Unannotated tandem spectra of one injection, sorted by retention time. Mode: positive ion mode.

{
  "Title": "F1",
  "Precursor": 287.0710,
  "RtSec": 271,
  "ions": [[90.0938, 20], [109.0642, 19], [123.0439, 37], [139.0398, 100], [147.0440, 18], [147.0843, 17], [165.0544, 39], [176.0338, 19], [249.0490, 28], [271.0656, 16]]
}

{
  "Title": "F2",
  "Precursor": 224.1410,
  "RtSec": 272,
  "ions": [[60.0810, 6], [79.0547, 8], [93.0715, 24], [97.9706, 12], [101.9502, 25], [119.0501, 5], [121.0653, 24], [142.9773, 4], [165.0553, 100], [166.0588, 8]]
}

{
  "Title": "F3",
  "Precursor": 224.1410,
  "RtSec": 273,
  "ions": [[60.0816, 5], [79.0547, 7], [93.0695, 30], [97.9688, 7], [101.9510, 15], [119.0503, 6], [121.0654, 31], [137.9641, 5], [165.0549, 100], [166.0569, 6]]
}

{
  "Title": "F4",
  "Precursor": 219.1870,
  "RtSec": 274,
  "ions": [[119.0480, 8], [121.1022, 4], [136.9315, 9], [161.1323, 7], [163.0398, 5], [178.1243, 12], [203.1439, 100], [204.1474, 16]]
}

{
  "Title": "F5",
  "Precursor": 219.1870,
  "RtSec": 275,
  "ions": [[92.0476, 4], [119.0500, 13], [121.0999, 6], [133.1045, 5], [135.0448, 5], [136.9301, 15], [163.0397, 6], [178.1237, 12], [203.1440, 100], [204.1470, 16]]
}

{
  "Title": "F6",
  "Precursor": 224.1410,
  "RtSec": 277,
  "ions": [[58.0643, 3], [79.0541, 9], [93.0700, 28], [97.9701, 9], [101.9507, 28], [119.0509, 7], [121.0655, 25], [141.9581, 4], [165.0555, 100], [166.0584, 14]]
}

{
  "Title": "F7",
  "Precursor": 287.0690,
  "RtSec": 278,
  "ions": [[81.0702, 23], [123.0437, 46], [125.0020, 21], [139.0419, 100], [145.1024, 41], [151.0397, 20], [205.1013, 18], [207.0787, 30], [249.0503, 29], [273.1814, 33]]
}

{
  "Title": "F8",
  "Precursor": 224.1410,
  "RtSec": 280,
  "ions": [[58.0652, 5], [79.0541, 9], [93.0706, 35], [97.9690, 10], [101.9506, 25], [121.0661, 26], [141.9585, 6], [165.0555, 100], [166.0612, 9], [182.9577, 6]]
}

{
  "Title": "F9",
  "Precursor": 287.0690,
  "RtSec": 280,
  "ions": [[75.9580, 10], [83.0910, 13], [110.0689, 11], [123.0453, 28], [139.0412, 100], [165.9065, 10], [167.0385, 14], [247.1131, 12], [249.0517, 46], [273.1813, 26]]
}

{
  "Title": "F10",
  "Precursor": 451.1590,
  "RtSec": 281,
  "ions": [[131.0495, 70], [132.0462, 4], [132.0570, 4], [147.0446, 100], [148.0497, 10], [287.0906, 14], [288.0982, 3], [303.0860, 48], [304.0885, 6], [413.2673, 4]]
}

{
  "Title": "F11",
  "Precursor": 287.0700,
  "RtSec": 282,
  "ions": [[139.0398, 100], [147.0434, 36], [159.0802, 29], [161.0947, 29], [163.0742, 84], [164.0753, 44], [168.0752, 41], [243.1463, 30], [245.1947, 39], [269.1194, 35]]
}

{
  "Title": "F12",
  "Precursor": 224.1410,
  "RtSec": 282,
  "ions": [[79.0549, 9], [93.0698, 29], [97.9693, 6], [101.9507, 21], [121.0656, 29], [141.9344, 4], [141.9580, 6], [163.0726, 17], [165.0547, 100], [166.0592, 10]]
}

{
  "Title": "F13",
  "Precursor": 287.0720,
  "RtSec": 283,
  "ions": [[123.0470, 8], [139.0395, 31], [163.0741, 100], [164.0715, 8], [167.0381, 12], [177.0894, 23], [207.1011, 9], [210.0937, 10], [249.0484, 15], [273.1866, 14]]
}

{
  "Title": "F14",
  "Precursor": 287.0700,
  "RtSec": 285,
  "ions": [[123.0471, 24], [139.0396, 100], [147.0450, 29], [163.0728, 95], [164.0709, 25], [177.0909, 44], [207.0633, 19], [225.1109, 35], [229.0655, 17], [249.0486, 28]]
}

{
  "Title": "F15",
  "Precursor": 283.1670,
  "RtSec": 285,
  "ions": [[163.0776, 1], [177.0885, 100], [178.0906, 11], [193.1180, 2], [207.0788, 2], [207.1000, 27], [208.1001, 3], [225.1086, 2], [243.1193, 2], [253.1358, 4]]
}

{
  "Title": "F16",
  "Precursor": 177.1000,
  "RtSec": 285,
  "ions": [[56.9664, 18], [69.0451, 26], [96.0569, 36], [97.9914, 25], [98.9613, 100], [123.0669, 16], [137.9641, 17], [139.9873, 16], [145.0308, 19], [148.0641, 23]]
}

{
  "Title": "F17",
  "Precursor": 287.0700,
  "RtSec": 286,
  "ions": [[98.9664, 16], [120.0243, 17], [123.0435, 29], [139.0399, 100], [151.0385, 20], [167.0370, 16], [174.0503, 16], [231.1307, 21], [249.0498, 26], [249.1147, 17]]
}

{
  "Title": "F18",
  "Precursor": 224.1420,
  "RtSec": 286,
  "ions": [[58.0659, 3], [79.0548, 9], [93.0705, 32], [97.9684, 6], [101.9504, 20], [121.0658, 26], [122.0677, 4], [165.0554, 100], [166.0584, 8], [182.9614, 4]]
}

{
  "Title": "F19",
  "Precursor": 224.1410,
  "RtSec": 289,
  "ions": [[58.0646, 4], [79.0546, 10], [93.0703, 32], [97.9688, 9], [101.9503, 17], [119.0521, 4], [121.0662, 35], [141.9605, 4], [165.0551, 100], [166.0595, 9]]
}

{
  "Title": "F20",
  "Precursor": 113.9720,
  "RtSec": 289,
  "ions": [[59.0742, 55], [72.0435, 20], [77.0340, 27], [77.0400, 100], [77.0960, 24], [82.0120, 46], [89.0415, 36], [91.0521, 25], [92.0015, 33], [102.0547, 27]]
}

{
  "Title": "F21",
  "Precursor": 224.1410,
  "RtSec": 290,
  "ions": [[79.0541, 9], [93.0707, 39], [97.9692, 7], [101.9499, 23], [121.0655, 30], [137.9654, 5], [141.9576, 5], [142.9759, 6], [165.0547, 100], [166.0597, 8]]
}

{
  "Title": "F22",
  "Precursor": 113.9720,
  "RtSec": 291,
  "ions": [[58.0632, 8], [59.0700, 30], [65.0429, 17], [66.0351, 13], [69.0687, 22], [74.0193, 8], [77.0403, 100], [91.0009, 63], [96.0814, 19]]
}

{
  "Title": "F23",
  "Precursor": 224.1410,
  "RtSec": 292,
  "ions": [[79.0553, 9], [93.0704, 28], [97.9689, 8], [101.9503, 26], [119.0492, 8], [121.0651, 27], [141.9611, 6], [142.9767, 5], [165.0547, 100], [166.0591, 13]]
}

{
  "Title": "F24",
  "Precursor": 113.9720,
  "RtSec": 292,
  "ions": [[58.0581, 26], [59.0727, 70], [65.0378, 32], [72.9339, 15], [72.9975, 9], [77.0388, 100], [89.0389, 12], [94.0345, 8], [108.9620, 12]]
}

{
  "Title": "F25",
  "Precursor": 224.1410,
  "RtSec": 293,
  "ions": [[60.0822, 5], [79.0547, 9], [93.0698, 39], [97.9693, 10], [101.9504, 34], [121.0657, 47], [141.9608, 5], [142.9763, 6], [165.0561, 100], [166.0583, 15]]
}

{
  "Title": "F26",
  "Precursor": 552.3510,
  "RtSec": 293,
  "ions": [[104.1075, 61], [184.0742, 100], [185.0776, 4], [412.2088, 12], [452.2397, 24], [453.2452, 6], [516.3080, 7], [517.3010, 4], [534.3162, 31], [535.3201, 11]]
}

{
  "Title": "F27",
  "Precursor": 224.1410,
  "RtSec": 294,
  "ions": [[79.0545, 9], [93.0704, 34], [97.9690, 5], [101.9505, 25], [119.0506, 4], [121.0652, 34], [122.0696, 3], [137.9621, 5], [165.0547, 100], [166.0597, 12]]
}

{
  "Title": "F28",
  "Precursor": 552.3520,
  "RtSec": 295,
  "ions": [[104.1075, 64], [184.0737, 100], [185.0732, 9], [188.1162, 11], [227.1321, 14], [258.1156, 8], [452.2421, 40], [453.2403, 16], [516.3054, 8], [534.3244, 38]]
}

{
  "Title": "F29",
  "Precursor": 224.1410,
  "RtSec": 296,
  "ions": [[58.0658, 4], [79.0540, 9], [93.0701, 36], [97.9677, 7], [101.9498, 26], [121.0655, 28], [122.0686, 6], [142.9762, 6], [165.0551, 100], [166.0592, 13]]
}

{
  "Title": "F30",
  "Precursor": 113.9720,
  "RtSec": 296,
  "ions": [[59.0725, 85], [72.0449, 25], [72.9372, 22], [74.0977, 100], [77.0374, 47], [85.0247, 35], [86.0617, 18], [89.0366, 35], [91.0529, 48], [113.9698, 21]]
}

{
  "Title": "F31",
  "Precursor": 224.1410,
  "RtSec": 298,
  "ions": [[79.0514, 5], [93.0697, 35], [94.0741, 5], [97.9690, 5], [101.9502, 25], [121.0654, 31], [137.9630, 4], [142.9759, 3], [165.0547, 100], [166.0581, 15]]
}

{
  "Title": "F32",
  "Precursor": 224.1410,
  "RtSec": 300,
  "ions": [[58.0663, 4], [79.0544, 8], [93.0700, 27], [97.9697, 7], [99.9684, 4], [101.9509, 22], [121.0656, 27], [142.9758, 3], [165.0551, 100], [166.0589, 10]]
}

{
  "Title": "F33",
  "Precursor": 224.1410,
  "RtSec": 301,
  "ions": [[58.0662, 5], [60.0797, 5], [79.0534, 9], [93.0699, 23], [97.9692, 7], [101.9510, 20], [121.0657, 27], [141.9583, 6], [165.0561, 100], [166.0602, 6]]
}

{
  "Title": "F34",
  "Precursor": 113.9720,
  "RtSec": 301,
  "ions": [[58.0585, 17], [58.0651, 48], [59.0723, 37], [71.0150, 16], [72.9956, 25], [74.0978, 23], [75.0266, 31], [77.0405, 100], [89.0431, 30], [97.9999, 30]]
}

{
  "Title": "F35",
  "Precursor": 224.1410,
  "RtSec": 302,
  "ions": [[79.0542, 5], [91.0548, 4], [93.0702, 33], [97.9685, 7], [101.9502, 26], [119.0487, 5], [121.0654, 30], [141.9600, 4], [165.0549, 100], [166.0600, 10]]
}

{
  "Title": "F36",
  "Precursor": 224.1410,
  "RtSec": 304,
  "ions": [[58.0646, 3], [60.0813, 4], [79.0547, 7], [93.0705, 25], [97.9686, 8], [101.9494, 20], [121.0658, 28], [142.9785, 4], [165.0558, 100], [166.0577, 7]]
}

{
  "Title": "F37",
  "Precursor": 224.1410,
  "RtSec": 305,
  "ions": [[79.0549, 7], [93.0707, 38], [97.9689, 7], [101.9500, 25], [121.0659, 32], [137.9656, 4], [141.9599, 5], [142.9766, 8], [165.0551, 100], [166.0582, 12]]
}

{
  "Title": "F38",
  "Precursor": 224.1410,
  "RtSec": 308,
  "ions": [[60.0817, 4], [79.0552, 7], [93.0704, 35], [97.9693, 3], [101.9503, 19], [119.0520, 6], [121.0653, 31], [142.9747, 4], [165.0554, 100], [166.0585, 14]]
}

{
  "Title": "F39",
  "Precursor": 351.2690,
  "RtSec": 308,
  "ions": [[119.0866, 9], [121.1002, 8], [135.1174, 15], [147.1167, 17], [149.1329, 9], [161.1326, 16], [175.1472, 13], [241.1946, 27], [259.2061, 100], [260.2100, 15]]
}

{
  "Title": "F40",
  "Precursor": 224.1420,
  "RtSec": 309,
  "ions": [[79.0539, 8], [93.0707, 46], [97.9694, 10], [101.9504, 27], [119.0489, 7], [121.0647, 27], [141.9575, 6], [142.9809, 6], [165.0549, 100], [166.0579, 13]]
}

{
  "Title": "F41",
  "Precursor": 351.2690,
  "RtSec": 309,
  "ions": [[133.1009, 13], [135.1216, 17], [147.1199, 22], [161.1333, 15], [173.1347, 11], [199.1482, 8], [231.2114, 9], [241.1948, 26], [259.2057, 100], [260.2085, 26]]
}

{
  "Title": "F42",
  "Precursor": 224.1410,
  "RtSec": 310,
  "ions": [[79.0551, 10], [93.0699, 36], [97.9686, 5], [101.9504, 21], [119.0504, 5], [121.0653, 35], [122.0671, 4], [165.0557, 100], [166.0590, 9], [187.1318, 30]]
}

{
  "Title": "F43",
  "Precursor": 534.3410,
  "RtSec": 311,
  "ions": [[104.1082, 25], [105.1145, 1], [184.0737, 59], [185.0784, 4], [459.9989, 1], [498.3015, 10], [499.2990, 3], [516.3082, 100], [517.3124, 28], [518.3140, 8]]
}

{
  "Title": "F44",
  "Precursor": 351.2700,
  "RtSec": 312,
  "ions": [[119.0864, 19], [121.1018, 14], [135.1188, 17], [147.1169, 39], [149.1344, 15], [161.1335, 27], [171.1193, 12], [241.1970, 28], [259.2076, 100], [260.2117, 16]]
}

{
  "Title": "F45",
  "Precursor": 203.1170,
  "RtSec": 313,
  "ions": [[85.0218, 25], [108.0299, 26], [111.0784, 27], [121.0419, 100], [124.9563, 30], [147.1135, 47], [148.0846, 27], [159.0788, 47], [163.1124, 37], [165.9863, 34]]
}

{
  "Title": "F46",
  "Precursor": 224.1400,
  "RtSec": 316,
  "ions": [[79.0549, 9], [91.0547, 4], [93.0702, 29], [101.9498, 19], [119.0484, 4], [121.0651, 25], [165.0550, 100], [166.0582, 11], [175.1480, 3], [187.1314, 5]]
}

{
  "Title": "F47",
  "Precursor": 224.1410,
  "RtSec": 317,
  "ions": [[58.0651, 4], [79.0563, 7], [93.0696, 34], [101.9508, 21], [119.0495, 7], [121.0657, 32], [165.0553, 100], [166.0591, 7], [182.9597, 4], [187.1337, 3]]
}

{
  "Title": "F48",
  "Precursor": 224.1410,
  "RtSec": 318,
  "ions": [[79.0536, 6], [93.0699, 37], [101.9511, 22], [119.0510, 4], [121.0653, 22], [138.9691, 5], [142.9759, 4], [165.0548, 100], [166.0595, 7], [182.9617, 4]]
}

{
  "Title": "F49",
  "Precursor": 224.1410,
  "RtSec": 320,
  "ions": [[79.0538, 8], [93.0704, 32], [97.9688, 4], [101.9502, 21], [121.0655, 24], [122.0697, 5], [141.9374, 4], [142.9794, 6], [165.0550, 100], [166.0581, 7]]
}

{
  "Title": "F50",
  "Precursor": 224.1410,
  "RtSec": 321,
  "ions": [[79.0539, 6], [93.0702, 30], [97.9691, 5], [101.9507, 21], [119.0488, 5], [121.0663, 31], [122.0710, 5], [165.0556, 100], [166.0607, 11], [182.9653, 4]]
}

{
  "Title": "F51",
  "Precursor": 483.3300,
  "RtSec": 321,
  "ions": [[175.1517, 13], [203.1427, 11], [221.1516, 7], [231.1355, 9], [249.1479, 100], [250.1518, 35], [317.1392, 14], [465.2984, 10], [466.2951, 7], [467.1726, 14]]
}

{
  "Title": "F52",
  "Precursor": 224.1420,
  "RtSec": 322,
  "ions": [[79.0541, 7], [91.0537, 3], [93.0707, 26], [101.9516, 25], [119.0479, 4], [121.0655, 27], [165.0554, 100], [166.0582, 8], [175.1457, 3], [182.9595, 3]]
}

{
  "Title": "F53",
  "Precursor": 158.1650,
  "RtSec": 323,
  "ions": [[102.0922, 100], [103.0956, 6], [117.9636, 4], [142.0735, 3]]
}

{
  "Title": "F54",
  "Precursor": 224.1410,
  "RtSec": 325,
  "ions": [[58.0660, 6], [79.0549, 8], [93.0707, 26], [101.9504, 23], [121.0655, 23], [138.9717, 6], [165.0553, 100], [166.0596, 8], [182.9620, 5], [207.0300, 7]]
}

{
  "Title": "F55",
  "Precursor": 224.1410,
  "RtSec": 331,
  "ions": [[79.0547, 9], [93.0706, 35], [94.0733, 3], [97.9695, 5], [100.1128, 12], [101.9504, 25], [119.0500, 5], [121.0656, 27], [165.0562, 100], [166.0582, 10]]
}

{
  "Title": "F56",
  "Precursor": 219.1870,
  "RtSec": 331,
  "ions": [[119.0491, 11], [121.1025, 14], [133.1019, 6], [136.9306, 17], [161.1339, 8], [163.0382, 12], [163.1114, 6], [178.1249, 15], [203.1440, 100], [204.1479, 20]]
}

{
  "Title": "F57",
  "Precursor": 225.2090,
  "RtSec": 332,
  "ions": [[61.0397, 3], [83.0859, 13], [93.0704, 6], [100.1129, 100], [101.1161, 7], [101.9513, 9], [121.0657, 4], [143.1194, 34], [165.0552, 28], [166.0589, 4]]
}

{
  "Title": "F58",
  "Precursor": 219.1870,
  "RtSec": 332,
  "ions": [[91.0561, 5], [119.0481, 12], [133.1022, 9], [136.9290, 6], [140.9622, 6], [142.0689, 8], [163.0440, 14], [178.1231, 33], [203.1442, 100], [204.1440, 13]]
}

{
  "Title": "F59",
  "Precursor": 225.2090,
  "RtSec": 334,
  "ions": [[79.0560, 4], [83.0855, 10], [93.0705, 14], [100.1128, 100], [101.1151, 4], [101.9510, 12], [121.0656, 9], [143.1194, 32], [165.0549, 39], [166.0584, 8]]
}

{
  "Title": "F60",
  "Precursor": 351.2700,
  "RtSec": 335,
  "ions": [[133.1019, 13], [135.1177, 13], [147.1183, 21], [149.1331, 10], [159.1173, 9], [161.1324, 19], [175.1481, 10], [241.1964, 27], [259.2062, 100], [260.2099, 18]]
}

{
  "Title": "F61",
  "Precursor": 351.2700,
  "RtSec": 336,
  "ions": [[133.1011, 18], [135.1171, 15], [147.1174, 15], [149.1324, 12], [159.1172, 12], [161.1340, 16], [175.1497, 12], [241.1947, 27], [259.2065, 100], [260.2071, 19]]
}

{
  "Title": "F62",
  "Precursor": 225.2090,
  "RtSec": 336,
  "ions": [[79.0542, 10], [83.0855, 8], [93.0689, 43], [94.0747, 7], [100.1129, 97], [101.9513, 45], [121.0654, 30], [143.1187, 27], [165.0550, 100], [166.0604, 13]]
}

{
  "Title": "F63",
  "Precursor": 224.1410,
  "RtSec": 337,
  "ions": [[79.0538, 8], [93.0702, 34], [100.1129, 36], [101.9503, 18], [121.0652, 36], [137.9644, 4], [142.9773, 4], [143.1192, 18], [165.0551, 100], [166.0609, 6]]
}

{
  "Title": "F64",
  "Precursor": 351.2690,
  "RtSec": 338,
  "ions": [[133.1018, 11], [135.1161, 13], [147.1179, 20], [149.1332, 11], [161.1335, 21], [175.1480, 15], [231.2113, 10], [241.1956, 31], [259.2061, 100], [260.2081, 22]]
}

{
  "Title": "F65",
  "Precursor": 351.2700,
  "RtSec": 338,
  "ions": [[121.1019, 12], [133.1026, 13], [135.1181, 12], [147.1167, 18], [149.1320, 10], [161.1331, 21], [175.1482, 12], [241.1955, 26], [259.2067, 100], [260.2085, 19]]
}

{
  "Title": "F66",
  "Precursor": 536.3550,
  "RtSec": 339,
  "ions": [[104.1075, 28], [105.1114, 4], [184.0733, 43], [185.0792, 5], [437.3445, 2], [500.3106, 10], [501.3182, 3], [518.3227, 100], [519.3242, 29], [520.3287, 5]]
}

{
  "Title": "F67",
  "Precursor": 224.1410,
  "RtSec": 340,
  "ions": [[58.0640, 5], [79.0556, 9], [83.0891, 4], [93.0698, 27], [100.1124, 18], [101.9495, 17], [121.0654, 30], [143.1203, 10], [165.0547, 100], [166.0608, 8]]
}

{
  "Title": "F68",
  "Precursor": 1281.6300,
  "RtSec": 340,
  "ions": [[131.0478, 7], [339.0946, 8], [405.3156, 8], [419.3297, 7], [583.3757, 10], [625.1593, 100], [626.1589, 33], [679.4170, 53], [680.4156, 24], [683.4132, 8]]
}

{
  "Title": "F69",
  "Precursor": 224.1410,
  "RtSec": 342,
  "ions": [[79.0543, 7], [91.0557, 5], [93.0705, 41], [97.9692, 5], [100.1128, 12], [101.9503, 28], [121.0659, 34], [143.1195, 6], [165.0551, 100], [166.0597, 12]]
}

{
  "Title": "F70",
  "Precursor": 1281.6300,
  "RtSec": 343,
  "ions": [[339.0988, 36], [347.1339, 30], [453.3398, 68], [467.3508, 31], [468.3629, 42], [471.3501, 100], [624.4180, 71], [625.1555, 77], [680.4033, 35], [1068.5417, 36]]
}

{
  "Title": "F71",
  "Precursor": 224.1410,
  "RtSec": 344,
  "ions": [[79.0546, 13], [93.0698, 32], [100.1125, 14], [101.9502, 29], [119.0504, 5], [121.0656, 41], [142.9774, 5], [143.1175, 7], [165.0547, 100], [166.0597, 14]]
}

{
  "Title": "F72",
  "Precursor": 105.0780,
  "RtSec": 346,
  "ions": [[65.0370, 6], [67.0413, 6], [70.0641, 12], [77.0375, 95], [78.0431, 9], [79.0545, 100], [103.0552, 48]]
}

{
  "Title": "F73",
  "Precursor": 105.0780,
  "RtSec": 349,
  "ions": [[66.0302, 6], [77.0377, 45], [79.0547, 100], [95.0522, 3], [103.0532, 41], [103.0636, 8]]
}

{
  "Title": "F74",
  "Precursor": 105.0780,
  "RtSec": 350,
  "ions": [[66.0376, 59], [67.0419, 42], [77.0394, 100], [79.0577, 88], [80.0582, 54], [81.0720, 37], [103.0532, 72]]
}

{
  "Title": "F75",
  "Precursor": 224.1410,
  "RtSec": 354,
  "ions": [[79.0539, 9], [93.0703, 35], [99.9704, 4], [100.1108, 7], [101.9508, 22], [121.0655, 29], [137.9616, 5], [142.9758, 4], [165.0549, 100], [166.0581, 9]]
}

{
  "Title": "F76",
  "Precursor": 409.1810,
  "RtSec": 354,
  "ions": [[235.1337, 100], [289.1010, 89], [321.1820, 86]]
}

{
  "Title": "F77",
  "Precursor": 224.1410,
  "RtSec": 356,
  "ions": [[79.0554, 11], [93.0699, 28], [100.1130, 9], [101.9498, 24], [119.0514, 6], [121.0650, 34], [122.0674, 5], [165.0555, 100], [166.0568, 11], [182.9615, 4]]
}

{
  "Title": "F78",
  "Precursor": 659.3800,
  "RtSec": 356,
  "ions": [[207.0990, 28], [253.1389, 10], [269.1328, 12], [283.1533, 100], [284.1580, 17], [345.1873, 14], [359.2021, 22], [377.0325, 14], [537.1262, 9], [597.3239, 9]]
}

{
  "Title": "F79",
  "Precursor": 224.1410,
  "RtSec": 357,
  "ions": [[79.0547, 7], [91.0545, 5], [93.0700, 32], [100.1120, 6], [101.9511, 22], [121.0655, 32], [122.0684, 6], [142.9778, 5], [165.0551, 100], [166.0595, 6]]
}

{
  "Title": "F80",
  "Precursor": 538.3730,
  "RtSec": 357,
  "ions": [[104.1062, 25], [105.1095, 4], [184.0743, 31], [419.3373, 4], [437.3209, 4], [502.3354, 9], [520.3388, 100], [521.3468, 38], [522.3502, 3], [523.3461, 3]]
}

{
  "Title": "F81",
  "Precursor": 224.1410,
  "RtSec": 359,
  "ions": [[79.0551, 4], [91.0546, 3], [93.0701, 33], [100.1126, 4], [101.9507, 20], [119.0513, 6], [121.0662, 26], [165.0555, 100], [166.0598, 8], [182.9620, 3]]
}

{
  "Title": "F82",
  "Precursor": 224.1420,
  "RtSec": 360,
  "ions": [[58.0642, 3], [79.0553, 7], [93.0700, 24], [101.9517, 27], [119.0523, 9], [121.0652, 24], [122.0712, 4], [137.9635, 4], [165.0558, 100], [166.0601, 10]]
}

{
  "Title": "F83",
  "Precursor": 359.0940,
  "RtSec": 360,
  "ions": [[300.0664, 5], [328.0577, 61], [329.0283, 6], [329.0570, 17], [344.0535, 100], [345.0551, 20]]
}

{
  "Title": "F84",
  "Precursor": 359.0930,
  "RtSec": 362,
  "ions": [[109.1018, 49], [119.0475, 50], [173.0823, 40], [173.1324, 33], [281.1421, 29], [313.0287, 30], [317.2144, 30], [328.0659, 88], [333.1058, 30], [344.0546, 100]]
}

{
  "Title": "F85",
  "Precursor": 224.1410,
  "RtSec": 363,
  "ions": [[79.0555, 5], [93.0700, 25], [101.9509, 19], [119.0504, 4], [121.0659, 26], [122.0706, 4], [142.9691, 4], [142.9794, 4], [165.0552, 100], [166.0593, 13]]
}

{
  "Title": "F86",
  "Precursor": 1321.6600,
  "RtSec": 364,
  "ions": [[131.0503, 46], [163.0598, 32], [279.1074, 36], [401.3183, 25], [419.3280, 50], [479.3500, 24], [537.3732, 69], [555.3834, 100], [556.3865, 53], [627.4047, 28]]
}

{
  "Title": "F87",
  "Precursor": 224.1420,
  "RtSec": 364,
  "ions": [[58.0668, 3], [79.0546, 8], [93.0711, 32], [100.1108, 4], [101.9495, 22], [121.0656, 32], [137.9634, 3], [141.9364, 3], [165.0558, 100], [166.0611, 15]]
}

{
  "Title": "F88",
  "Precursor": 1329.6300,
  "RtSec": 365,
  "ions": [[405.3172, 14], [535.3809, 13], [555.3888, 12], [625.1610, 100], [626.1631, 18], [691.4742, 11], [727.4186, 83], [728.4089, 30], [728.4398, 16], [729.4175, 12]]
}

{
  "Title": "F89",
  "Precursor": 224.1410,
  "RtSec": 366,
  "ions": [[79.0544, 8], [93.0704, 40], [94.0733, 3], [100.1133, 7], [101.9500, 18], [119.0496, 4], [121.0655, 29], [165.0548, 100], [166.0613, 9], [182.9655, 4]]
}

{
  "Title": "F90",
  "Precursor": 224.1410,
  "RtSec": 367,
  "ions": [[79.0540, 10], [91.0551, 4], [93.0702, 38], [100.1125, 6], [101.9509, 25], [121.0657, 34], [142.9765, 3], [165.0545, 100], [166.0577, 5], [182.9629, 4]]
}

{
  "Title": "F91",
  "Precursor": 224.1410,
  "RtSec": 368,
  "ions": [[58.0648, 3], [79.0550, 10], [93.0712, 30], [100.1148, 7], [101.9507, 17], [119.0503, 4], [121.0650, 22], [165.0551, 100], [166.0576, 8], [182.9621, 3]]
}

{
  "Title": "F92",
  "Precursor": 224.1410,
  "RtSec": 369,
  "ions": [[79.0548, 7], [91.0558, 5], [93.0702, 32], [100.1103, 4], [101.9507, 24], [119.0501, 5], [121.0655, 26], [141.9394, 3], [165.0558, 100], [166.0582, 14]]
}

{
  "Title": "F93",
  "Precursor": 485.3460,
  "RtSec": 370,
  "ions": [[173.1326, 13], [175.1489, 100], [176.1520, 15], [219.1375, 13], [233.1549, 78], [234.1592, 13], [237.1488, 16], [439.3218, 37], [467.3159, 36], [468.3188, 12]]
}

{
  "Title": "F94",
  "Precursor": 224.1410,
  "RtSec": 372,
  "ions": [[79.0545, 6], [93.0700, 26], [99.9705, 4], [101.9510, 19], [119.0492, 4], [121.0655, 25], [137.9641, 5], [165.0553, 100], [166.0589, 9], [182.9677, 4]]
}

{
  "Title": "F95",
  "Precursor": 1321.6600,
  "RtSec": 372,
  "ions": [[339.0921, 52], [401.3213, 37], [419.3294, 100], [435.3227, 41], [479.3565, 46], [535.3774, 45], [553.3884, 61], [567.3831, 39], [627.4003, 43], [645.4152, 48]]
}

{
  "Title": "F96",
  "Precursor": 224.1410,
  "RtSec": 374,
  "ions": [[79.0560, 7], [91.0557, 5], [93.0698, 33], [99.9697, 3], [100.1121, 4], [101.9418, 3], [101.9506, 20], [121.0660, 27], [165.0548, 100], [166.0603, 9]]
}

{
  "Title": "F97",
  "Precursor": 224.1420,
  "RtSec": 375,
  "ions": [[58.0654, 8], [79.0536, 9], [93.0702, 39], [100.1132, 6], [101.9503, 30], [119.0490, 7], [121.0651, 38], [122.0691, 5], [165.0559, 100], [166.0611, 14]]
}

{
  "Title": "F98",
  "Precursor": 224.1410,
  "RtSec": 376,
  "ions": [[79.0552, 8], [93.0709, 33], [100.1125, 5], [101.9505, 25], [121.0656, 33], [137.9649, 4], [142.9749, 5], [165.0551, 100], [166.0572, 9], [182.9599, 6]]
}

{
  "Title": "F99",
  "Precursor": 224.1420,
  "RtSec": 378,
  "ions": [[79.0556, 10], [91.0539, 4], [93.0706, 36], [99.9698, 4], [100.1115, 7], [101.9504, 24], [119.0500, 4], [121.0647, 25], [165.0554, 100], [166.0598, 10]]
}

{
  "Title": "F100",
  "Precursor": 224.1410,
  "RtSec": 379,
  "ions": [[58.0662, 4], [79.0550, 7], [93.0705, 30], [100.1128, 4], [101.9505, 30], [119.0502, 6], [121.0656, 28], [165.0553, 100], [166.0592, 8], [182.9656, 4]]
}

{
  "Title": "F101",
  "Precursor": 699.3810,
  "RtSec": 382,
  "ions": [[131.0524, 87], [184.0729, 100], [453.3334, 100], [659.1318, 94], [682.4044, 75]]
}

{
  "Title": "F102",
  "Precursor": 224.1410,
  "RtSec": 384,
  "ions": [[58.0652, 3], [79.0541, 5], [93.0707, 34], [100.1138, 3], [101.9502, 21], [121.0650, 30], [122.0717, 3], [141.9332, 3], [165.0552, 100], [166.0606, 8]]
}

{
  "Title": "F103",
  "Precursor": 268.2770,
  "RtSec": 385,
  "ions": [[71.0505, 12], [113.0607, 28], [119.0475, 100], [120.0510, 25], [123.1167, 19], [131.0845, 16], [147.1213, 17], [155.1486, 11], [197.1296, 10], [212.2127, 11]]
}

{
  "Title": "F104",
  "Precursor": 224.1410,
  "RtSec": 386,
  "ions": [[79.0559, 6], [91.0558, 4], [93.0699, 39], [100.1119, 3], [101.9495, 26], [119.0503, 9], [121.0657, 29], [143.1219, 3], [165.0552, 100], [166.0587, 14]]
}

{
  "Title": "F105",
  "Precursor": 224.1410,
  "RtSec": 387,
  "ions": [[60.0798, 4], [79.0517, 6], [93.0706, 37], [100.1120, 8], [101.9497, 36], [119.0478, 5], [121.0650, 28], [142.9762, 4], [165.0552, 100], [166.0572, 11]]
}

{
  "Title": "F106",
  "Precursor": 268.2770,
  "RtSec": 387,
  "ions": [[109.1028, 70], [119.0530, 59], [133.1003, 64], [135.1155, 63], [139.1131, 62], [191.1034, 59], [193.0640, 61], [228.2372, 86], [233.1947, 64], [251.1951, 100]]
}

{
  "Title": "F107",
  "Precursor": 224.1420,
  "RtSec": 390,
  "ions": [[58.0652, 2], [79.0555, 8], [93.0705, 36], [94.0734, 3], [100.1143, 5], [101.9509, 16], [119.0494, 3], [121.0651, 28], [165.0553, 100], [166.0582, 11]]
}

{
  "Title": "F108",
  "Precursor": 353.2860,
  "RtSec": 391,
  "ions": [[95.0864, 10], [109.1015, 9], [121.1021, 9], [123.1178, 10], [135.1177, 13], [149.1329, 12], [173.1333, 10], [243.2110, 23], [261.2218, 100], [262.2251, 22]]
}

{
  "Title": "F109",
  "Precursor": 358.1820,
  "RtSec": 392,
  "ions": [[131.0020, 16], [147.0336, 28], [182.0363, 16], [196.1068, 20], [196.1176, 24], [219.0518, 30], [277.1364, 100], [293.0558, 37], [317.1792, 33], [349.1613, 19]]
}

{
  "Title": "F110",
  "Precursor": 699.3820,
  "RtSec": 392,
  "ions": [[699.2651, 1], [699.3562, 100], [699.4372, 1]]
}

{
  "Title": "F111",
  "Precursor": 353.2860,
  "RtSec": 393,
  "ions": [[95.0854, 21], [121.1028, 10], [135.1185, 16], [149.1339, 13], [159.1170, 10], [161.1340, 9], [173.1330, 9], [243.2109, 30], [261.2214, 100], [262.2242, 25]]
}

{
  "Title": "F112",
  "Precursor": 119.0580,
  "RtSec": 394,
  "ions": [[58.0681, 5], [59.0742, 16], [65.0372, 14], [77.0409, 33], [79.0197, 13], [91.0556, 100], [92.0581, 9], [93.0333, 7], [93.0682, 11], [94.0724, 6]]
}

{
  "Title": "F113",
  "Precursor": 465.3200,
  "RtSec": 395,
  "ions": [[203.1438, 35], [231.1391, 83], [233.1555, 18], [243.1378, 15], [419.2955, 23], [420.2984, 14], [429.2780, 14], [437.3018, 21], [447.2906, 100], [448.2938, 35]]
}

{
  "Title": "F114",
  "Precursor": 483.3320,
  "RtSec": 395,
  "ions": [[203.1444, 10], [231.1407, 17], [233.1539, 19], [355.2243, 10], [419.2940, 29], [437.3059, 53], [438.3060, 17], [447.2896, 44], [465.3002, 100], [466.3022, 37]]
}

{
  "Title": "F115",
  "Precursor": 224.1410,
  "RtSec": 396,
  "ions": [[58.0651, 4], [79.0540, 9], [93.0723, 26], [99.9697, 5], [101.9504, 29], [119.0507, 4], [121.0659, 21], [142.9761, 4], [165.0555, 100], [166.0576, 13]]
}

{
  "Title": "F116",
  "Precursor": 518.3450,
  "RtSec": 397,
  "ions": [[86.0965, 2], [104.1078, 61], [105.1114, 4], [184.0742, 100], [185.0767, 7], [258.1108, 3], [335.2571, 2], [500.3139, 25], [501.3165, 7], [502.3202, 1]]
}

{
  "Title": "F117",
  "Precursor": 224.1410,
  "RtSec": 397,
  "ions": [[58.0644, 4], [79.0547, 10], [93.0702, 38], [100.1119, 4], [101.9498, 23], [119.0500, 7], [121.0653, 41], [142.9744, 5], [165.0554, 100], [166.0577, 10]]
}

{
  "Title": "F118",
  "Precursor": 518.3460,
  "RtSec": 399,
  "ions": [[86.0964, 6], [104.1079, 64], [105.1108, 3], [184.0746, 100], [185.0780, 11], [186.0774, 4], [258.1109, 5], [335.2607, 14], [500.3137, 30], [501.3175, 5]]
}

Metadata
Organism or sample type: Camellia sinensis
Material: green tea
Project: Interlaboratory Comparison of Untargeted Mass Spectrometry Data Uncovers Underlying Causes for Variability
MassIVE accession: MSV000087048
